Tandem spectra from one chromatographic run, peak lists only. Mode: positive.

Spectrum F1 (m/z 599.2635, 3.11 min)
597.274 100
599.265 51
539.279 16
482.238 6
249.089 5
486.342 5
175.067 5
259.089 5
292.122 5
527.124 5
341.156 5
366.073 5
597.396 5
247.162 4
407.186 4
414.879 4
583.247 4
597.192 4
234.070 4
429.010 4
519.226 4
559.708 4
133.089 4
293.145 4
347.103 4
349.089 4
313.036 4
333.102 4
215.007 4
485.153 4
541.278 4
142.939 3
333.761 3
539.226 3
214.122 3
293.069 3

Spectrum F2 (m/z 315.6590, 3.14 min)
315.659 100
293.144 42
207.056 18
251.080 17
277.096 16
233.069 14
189.044 13
196.087 10
166.090 9
89.059 9
163.028 8
133.086 7
227.106 7
145.018 6
271.131 6
240.111 6
205.090 5
188.102 5
218.101 5
161.066 4
181.038 4
210.117 4
174.070 3
225.064 3
278.097 3
262.121 2
144.078 2
249.120 2
155.098 2
295.104 2
284.139 2
177.110 2
303.108 2

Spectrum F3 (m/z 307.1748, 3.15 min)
89.059 100
166.093 48
144.078 47
177.113 38
133.085 28
221.145 25
263.108 12
305.160 12
90.062 12
142.089 8
193.060 8
283.178 8
189.101 7
276.162 7
188.098 6
147.043 6
296.681 6
145.065 6
287.145 6
219.090 6
241.125 6
157.033 5
219.115 5
239.098 5
301.343 5
304.273 5
112.075 5
134.089 5
217.108 5
218.097 5
123.021 5
241.021 5
131.028 4
135.101 4
305.061 4

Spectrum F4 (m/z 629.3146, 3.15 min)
629.316 100
627.319 18
569.321 6
315.656 2
315.162 2
570.308 1
402.093 1
201.973 1
627.414 1
489.156 1
200.140 1
426.183 1
372.212 1
265.077 1
374.181 1
133.085 1
157.023 1
480.228 1
331.103 1
260.024 1
487.128 1
316.164 1
318.301 1
442.671 1
548.303 1
627.204 1
117.068 1
213.122 1
333.910 1
453.997 1
472.242 1
557.801 1
568.943 1
571.342 1
626.356 1
468.083 1

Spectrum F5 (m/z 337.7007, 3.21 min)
89.059 100
133.087 81
166.092 68
144.078 63
188.105 55
315.155 40
277.097 29
329.189 29
210.117 26
145.019 23
177.113 23
207.053 22
233.068 22
251.079 20
315.659 17
163.029 15
232.129 15
262.124 13
218.101 11
254.143 10
189.046 10
303.111 9
234.071 9
307.170 8
329.686 8
161.067 8
321.118 8
278.100 7
167.096 6
318.691 6
240.116 6
330.181 6

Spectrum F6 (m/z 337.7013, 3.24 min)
89.061 100
329.189 88
144.077 57
166.089 56
188.101 55
133.087 50
232.129 31
251.078 29
177.113 28
207.055 24
210.118 19
309.190 19
315.160 17
196.089 15
277.090 14
330.182 14
233.075 14
259.112 13
189.044 13
303.116 13
145.019 11
321.120 11
141.040 10
319.200 10
315.098 10
183.080 9
129.054 9
276.153 9
211.118 8
234.065 8
307.174 8

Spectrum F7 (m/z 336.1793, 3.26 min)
89.059 100
329.190 38
218.104 28
188.105 25
155.102 22
254.143 21
318.202 21
103.037 18
207.056 16
322.128 15
133.084 15
307.177 15
177.112 14
261.716 13
166.090 12
233.044 12
193.093 12
205.089 11
281.032 11
329.691 11
107.075 10
124.078 10
267.878 10
334.148 10
126.044 10
168.106 10
215.113 10
232.127 10
315.658 10
241.099 9
318.713 9
192.079 9
249.120 9
145.010 9
191.103 9
221.140 8

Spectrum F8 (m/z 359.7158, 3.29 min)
89.059 100
133.086 61
144.077 59
166.091 58
188.104 55
351.203 46
177.112 28
210.117 26
232.130 20
254.144 15
221.138 12
337.172 11
233.069 11
351.706 10
352.207 9
207.055 9
329.187 7
90.063 7
277.100 7
276.156 6
196.083 6
178.117 5
102.067 5
251.082 5
340.713 5
217.105 5
315.155 5
321.117 4
155.102 4
174.074 4
117.091 4
293.152 4
307.673 4
218.098 4

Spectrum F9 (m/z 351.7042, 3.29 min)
89.059 100
144.076 68
166.090 66
133.086 59
188.104 35
177.112 27
221.138 15
210.116 10
232.129 7
90.063 6
175.097 5
122.065 5
173.081 4
134.088 4
283.169 4
331.169 4
222.143 3
340.719 3
107.071 3
261.130 3
178.115 3
242.133 2
167.099 2
276.151 2
263.106 2
265.172 2
329.177 2
244.124 2
271.153 2
156.105 2

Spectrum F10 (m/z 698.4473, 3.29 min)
696.438 100
679.411 28
133.086 22
89.060 19
680.413 10
698.444 9
177.112 7
681.415 3
87.043 3
131.070 2
221.137 1
134.089 1
178.118 1
175.097 1

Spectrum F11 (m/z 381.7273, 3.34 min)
89.059 100
133.086 76
373.215 58
188.104 55
166.091 54
144.078 46
177.113 45
210.118 38
232.131 20
362.225 17
362.727 15
373.715 13
254.145 12
221.140 11
134.090 9
155.101 8
276.157 7
374.217 7
90.063 6
111.073 5
189.041 5
199.125 5
265.160 5
80.054 5
243.157 5
277.098 5
102.067 4
283.172 4
175.096 4
124.081 4
371.232 4
359.189 3
233.071 3
87.044 3

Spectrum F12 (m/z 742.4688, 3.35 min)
740.465 100
133.086 26
89.060 20
723.436 15
742.471 14
177.113 10
724.439 7
725.447 3
131.071 3
134.090 2
740.360 2
87.045 2
175.097 2
221.141 2
397.245 2
441.268 2
90.063 1

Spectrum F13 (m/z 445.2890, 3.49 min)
133.085 100
89.059 76
177.111 52
439.257 51
188.102 42
436.775 37
221.140 32
166.092 28
243.153 28
428.265 27
144.079 22
199.125 21
102.068 20
437.280 16
265.166 13
443.227 13
233.069 12
210.114 12
439.758 11
232.132 11
254.141 10
428.761 10
406.748 9
298.175 9
429.268 7
111.074 7
178.117 7
395.235 7
207.062 6
175.094 6
309.191 6
375.200 6
353.213 6
438.273 6
440.256 5
251.080 5

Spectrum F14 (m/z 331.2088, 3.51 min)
331.209 100
329.195 10
237.109 3
290.049 3
255.139 2
193.161 2
251.171 2
328.223 2
285.117 2
194.947 2
329.160 2
329.057 2
147.119 2
288.138 2
117.051 2
178.981 2
239.093 2
265.872 2
307.204 2
223.124 2
149.095 2
169.119 2
221.136 1
297.208 1
302.192 1
310.030 1
243.115 1

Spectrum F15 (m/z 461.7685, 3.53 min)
89.059 100
133.086 77
177.114 50
144.077 29
221.138 25
188.103 23
166.090 23
155.100 18
232.134 13
243.152 13
90.064 10
80.055 9
87.041 9
210.110 8
327.206 6
134.089 6
265.162 6
199.123 5
406.760 5
102.067 4
175.095 4
307.182 4
450.268 4
459.733 4
254.146 4
437.242 4
103.040 4
309.193 3
353.220 3
439.757 3
461.774 3
178.114 3
451.274 3

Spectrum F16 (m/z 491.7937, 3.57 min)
133.086 100
89.060 99
483.279 97
177.112 89
188.104 54
166.090 50
472.290 47
254.144 39
483.782 33
210.116 32
480.805 32
221.140 28
232.131 27
276.154 20
472.793 16
144.077 15
481.304 12
298.171 12
87.042 9
243.154 9
239.147 9
439.260 8
102.066 8
244.158 8
484.288 8
283.178 8
450.270 7
435.215 7
178.117 7

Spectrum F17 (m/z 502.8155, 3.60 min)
133.087 100
89.060 97
177.112 53
501.258 45
221.142 35
188.102 18
199.127 18
144.079 16
166.090 15
232.129 14
309.191 12
124.079 11
243.154 10
134.091 10
494.304 9
254.148 8
87.042 7
265.167 7
491.286 6
155.101 6
502.810 5
80.054 5
131.071 5
274.179 5
430.926 5
117.092 5
327.201 4
500.757 4
441.272 4
480.233 4

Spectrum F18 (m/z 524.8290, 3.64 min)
133.086 100
89.059 95
177.112 58
523.276 36
221.140 29
166.091 24
144.078 19
210.115 18
199.124 17
188.103 15
243.153 12
353.218 12
232.132 11
516.320 11
265.165 10
155.099 10
239.148 9
254.144 8
90.064 8
102.068 7
87.046 7
80.054 6
208.139 5
276.156 5
371.238 5
161.115 5
117.090 5
375.201 5
124.080 5
135.106 5
283.184 5

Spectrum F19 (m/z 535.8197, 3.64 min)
133.087 100
89.060 98
527.310 95
535.816 71
177.112 61
232.131 59
193.050 55
188.104 41
254.147 37
210.116 34
527.807 32
519.239 28
524.824 27
144.078 25
221.139 24
525.330 22
166.092 20
276.159 17
252.169 16
175.097 15
528.312 13
533.346 12
237.076 12
265.165 12
134.089 11
516.313 11
243.151 10
516.814 9
149.020 9
320.182 9
505.306 9
298.178 8
317.702 8
503.315 8
505.791 8
533.851 8

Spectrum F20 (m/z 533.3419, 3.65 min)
89.058 100
133.086 92
527.306 83
193.051 67
177.112 63
519.242 44
516.314 37
524.828 36
232.129 34
525.326 30
527.808 29
188.106 26
210.122 25
221.137 23
533.346 23
144.079 21
166.091 20
265.162 20
276.158 19
254.142 17
298.169 17
243.153 17
134.088 16
90.064 16
219.124 15
237.071 15
102.067 13
277.096 12
531.261 12
252.171 12
131.068 12
528.306 11
149.026 11
199.123 11
175.102 10
178.115 9

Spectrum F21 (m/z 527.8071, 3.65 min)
89.060 100
133.085 88
177.111 52
166.092 29
188.105 29
254.144 26
221.141 21
144.079 20
155.098 17
525.291 16
210.116 13
265.156 11
102.066 9
222.142 9
232.131 8
124.084 8
526.283 7
507.276 7
283.178 6
175.098 6
243.153 5
146.094 5
199.129 5
219.119 5
233.132 5
524.859 5
516.318 4
483.272 4
520.271 4
298.170 4
516.826 4
442.654 4
485.295 4

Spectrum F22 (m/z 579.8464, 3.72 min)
579.844 100
193.050 94
133.086 91
89.059 84
563.271 72
177.112 67
571.835 61
571.333 55
568.857 42
572.332 30
237.075 29
569.356 28
210.117 23
221.139 21
564.275 21
166.089 19
298.172 18
577.371 17
199.124 17
560.338 15
194.051 15
243.151 15
276.159 15
254.141 14
577.871 13
188.104 13
232.131 13
265.165 11
149.023 11
144.079 9
578.342 9
283.174 8

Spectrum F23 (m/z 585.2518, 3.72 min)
585.250 100
582.323 98
582.824 57
583.326 21
582.250 2
237.075 2
272.162 2
133.084 2
581.354 2
420.233 2
517.950 2
429.069 1
583.090 1
470.189 1
502.345 1
582.213 1
583.234 1
182.067 1
134.105 1
320.095 1
449.247 1
582.761 1
568.013 1
160.045 1
311.136 1
211.110 1
177.113 1
371.195 1
524.787 1
552.248 1
578.332 1
240.793 1
347.171 1
491.241 1
512.772 1
580.809 1

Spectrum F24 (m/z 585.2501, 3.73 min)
582.323 100
585.251 92
582.825 49
89.059 28
583.327 24
133.087 19
155.102 7
177.114 7
199.123 5
221.138 5
164.110 4
80.055 4
193.049 3
243.149 3
129.102 3
569.169 3
117.088 3
194.055 2
583.279 2
102.067 2
239.153 2
103.044 2
371.234 2
177.084 2
287.171 2
581.299 2
183.959 2
229.143 2
351.722 2
518.814 2
524.156 2
362.099 2
548.372 2
582.963 2
124.084 2
452.132 2

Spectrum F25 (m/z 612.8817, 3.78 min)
133.086 100
89.059 68
177.111 28
611.332 26
243.151 25
166.092 16
232.133 15
221.139 14
612.874 12
265.163 12
144.077 11
155.099 10
210.115 10
87.045 9
604.367 8
80.055 8
134.092 7
604.863 7
199.125 7
295.691 7
609.854 6
309.698 5
610.361 5
397.242 5
609.344 5
222.137 5
441.266 5
188.098 4
233.064 4
102.073 4
157.085 4
483.297 4

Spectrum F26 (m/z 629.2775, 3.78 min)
629.278 100
626.350 63
626.853 43
627.357 21
193.049 4
626.728 2
149.027 2
605.249 2
237.067 2
150.033 2
361.146 2
463.254 2
557.378 1
490.116 1
583.988 1
139.054 1
382.128 1
183.082 1
624.709 1
134.087 1
163.083 1
402.974 1
281.039 1
284.064 1
284.136 1
356.121 1
563.813 1
623.331 1
626.196 1
309.701 1
519.205 1
626.556 1
133.081 1
177.129 1
189.157 1
318.078 1

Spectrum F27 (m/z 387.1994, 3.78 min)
387.199 100
133.088 12
327.128 4
164.079 4
87.042 3
332.744 3
87.093 3
88.970 3
243.093 3
291.929 3
86.098 3
99.081 3
317.187 3
188.002 3
313.086 3
255.108 2
357.109 2
379.779 2
385.158 2
385.345 2
215.093 2

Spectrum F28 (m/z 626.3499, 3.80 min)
623.032 100
626.348 26
624.037 23
623.866 15
133.085 13
89.060 13
193.051 13
624.371 9
615.361 9
622.022 9
541.011 7
624.320 6
177.110 6
607.294 4
237.078 4
245.937 4
393.966 4
149.023 4
221.139 4
287.949 4
243.943 4
246.922 3
394.975 3
413.982 3
289.942 3
87.043 3
194.054 3
274.932 2
290.938 2
124.080 2
331.957 2
351.958 2
269.937 2
292.929 2
247.930 2
232.134 2

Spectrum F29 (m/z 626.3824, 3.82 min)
623.033 100
624.034 31
133.086 22
89.059 20
177.113 17
221.140 12
199.125 8
622.028 6
623.866 6
476.998 5
243.152 4
541.003 4
243.938 4
287.942 3
559.017 3
155.097 3
87.043 3
247.934 3
624.373 3
477.988 3
178.115 3
331.958 3
131.067 3
245.939 3
80.056 2
204.975 2
124.081 2
615.356 2
456.987 2
478.997 2
288.932 2
351.960 2
193.052 2
349.963 2
102.068 2
117.091 2

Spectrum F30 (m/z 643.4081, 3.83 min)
643.412 100
637.375 77
133.086 70
177.112 64
634.893 58
89.060 41
221.138 32
144.078 30
635.405 27
87.042 20
134.091 17
637.881 16
641.877 16
122.049 14
626.398 14
602.951 12
120.060 12
320.684 12
188.102 11
500.084 11
638.948 11
641.662 11
243.159 10
296.192 10
629.402 10
85.063 10
274.166 10
331.703 10
441.270 10
593.345 10
232.123 9
276.148 9
638.374 9

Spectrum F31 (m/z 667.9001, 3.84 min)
193.050 100
667.898 83
89.059 63
237.076 34
665.422 33
133.085 27
177.112 23
659.382 22
144.079 22
656.906 20
149.023 20
665.923 20
657.402 17
659.891 13
660.389 13
651.317 11
254.159 11
657.914 10
210.117 9
166.093 7
221.137 7
232.130 6
282.102 6
659.291 6
630.647 6
295.690 5
117.093 5
222.097 5
650.447 5
284.201 5
441.260 5

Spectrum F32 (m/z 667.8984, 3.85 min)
89.060 100
133.086 85
667.897 79
193.052 76
665.928 44
659.386 42
221.141 39
177.112 33
665.423 30
656.898 22
657.406 22
131.069 19
254.138 18
659.890 17
265.166 17
87.045 16
149.025 13
80.053 13
237.072 12
146.093 12
651.307 11
659.336 11
339.714 9
199.131 9
657.883 9
660.373 8
341.080 8
194.054 8

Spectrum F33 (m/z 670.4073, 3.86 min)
133.085 100
177.113 64
89.060 44
667.903 35
221.139 27
668.899 26
199.126 24
668.409 23
243.153 16
265.162 14
659.888 12
155.100 12
87.042 11
193.051 10
80.055 10
166.091 8
175.095 8
659.381 8
668.350 8
529.319 7
178.116 7
117.091 7
309.191 7
103.040 7
102.067 6
254.142 6
134.087 6
281.106 6
371.236 6
203.129 5
212.136 5
353.219 5
651.331 5
342.204 5
131.071 5
164.104 5

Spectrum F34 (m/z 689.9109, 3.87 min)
689.910 100
687.435 63
89.060 42
133.087 38
687.931 28
681.898 28
681.397 24
177.110 20
679.930 18
679.425 18
678.913 14
687.284 13
144.075 12
166.082 9
680.422 8
254.149 7
221.137 6
309.196 6
346.084 6
178.120 6
276.148 6
479.245 5
87.041 5
642.251 5
421.245 5
682.379 5
393.208 5
397.244 5
517.617 5
174.075 5

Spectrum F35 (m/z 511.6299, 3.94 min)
89.059 100
166.090 84
133.087 76
221.142 53
144.078 45
254.140 38
215.128 35
210.117 29
177.112 27
188.106 22
124.081 22
498.971 19
232.130 18
265.142 18
479.298 14
509.224 14
309.177 13
331.197 13
294.824 13
276.156 12
497.290 12
499.438 12
506.291 12
178.112 11
146.101 11
480.236 11
197.101 10
509.300 10

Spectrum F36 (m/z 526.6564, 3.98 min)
89.060 100
177.112 64
133.087 61
430.298 37
155.101 34
221.137 33
199.127 32
188.104 27
166.092 24
232.130 23
144.079 22
80.056 20
210.119 18
197.080 16
254.148 16
124.080 16
265.165 15
276.153 14
146.093 12
219.107 10
243.155 10
168.111 10
76.038 10
102.067 9
111.074 9
481.261 9
213.163 9
412.288 8
309.254 7
107.087 7
212.144 7
117.088 7
280.158 7
191.773 7
245.152 7
483.478 6

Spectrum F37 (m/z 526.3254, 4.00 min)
133.085 100
89.059 70
177.112 45
188.106 34
166.090 27
102.069 26
80.053 23
144.073 22
412.283 22
155.100 20
243.153 19
146.098 14
199.128 14
337.252 14
222.145 11
221.138 11
430.299 11
103.041 11
197.081 10
413.280 10
235.144 9
310.261 9
265.167 9
309.256 9
87.043 8
134.091 7
353.218 7
199.097 6
257.139 6
270.852 6
517.974 6
397.249 6
485.295 6
215.112 5
327.194 5

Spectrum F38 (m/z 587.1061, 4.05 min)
412.059 100
133.085 88
411.074 83
585.349 73
215.128 63
177.114 59
89.061 48
144.075 44
585.009 39
329.071 38
155.095 28
216.136 28
188.105 26
166.089 25
254.140 23
579.337 21
569.097 21
395.054 20
413.064 20
134.092 19
210.121 19
221.136 19
276.156 17
584.650 17
570.318 16
330.082 16
394.047 16
347.205 15
178.113 13
301.976 13
459.289 13
118.084 13
199.096 13
294.864 13
539.393 13
241.140 12

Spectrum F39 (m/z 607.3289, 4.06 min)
607.332 100
89.062 12
411.087 10
604.377 7
516.207 6
587.011 6
215.128 6
413.054 6
168.097 5
395.036 5
589.095 5
309.167 5
197.086 5
205.020 5
281.952 5
585.651 5
177.115 5
605.408 5
196.089 4
287.193 4
343.197 4
460.194 4
188.109 4
212.109 4
259.103 4
554.755 4
215.182 4
239.183 4
261.162 4
419.239 4
593.328 4
267.156 4
239.055 4
391.110 4
343.022 4
502.240 4

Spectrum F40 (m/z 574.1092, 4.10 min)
398.079 100
574.110 82
399.083 26
378.071 21
379.072 5
301.093 4
380.069 4
287.079 4
319.106 4
317.096 3
289.094 3
400.074 3
318.096 3
298.089 3
381.074 3
299.077 2
89.059 2
368.065 2
269.092 2
297.079 2
315.099 2
320.107 1
328.054 1
286.071 1
329.073 1
301.832 1
351.044 1
249.103 1
300.086 1
279.069 1
316.081 1
193.057 1
441.224 1

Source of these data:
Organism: Homo sapiens
Acquired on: maXis impact HD
Preparation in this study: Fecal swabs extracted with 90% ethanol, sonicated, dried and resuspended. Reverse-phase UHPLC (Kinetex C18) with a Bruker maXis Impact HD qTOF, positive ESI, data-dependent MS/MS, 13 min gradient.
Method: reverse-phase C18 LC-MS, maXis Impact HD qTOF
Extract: 90% ethanol-water
Material: stool (fecal swab)
Title: American Gut Phase 1 - Metabolomics
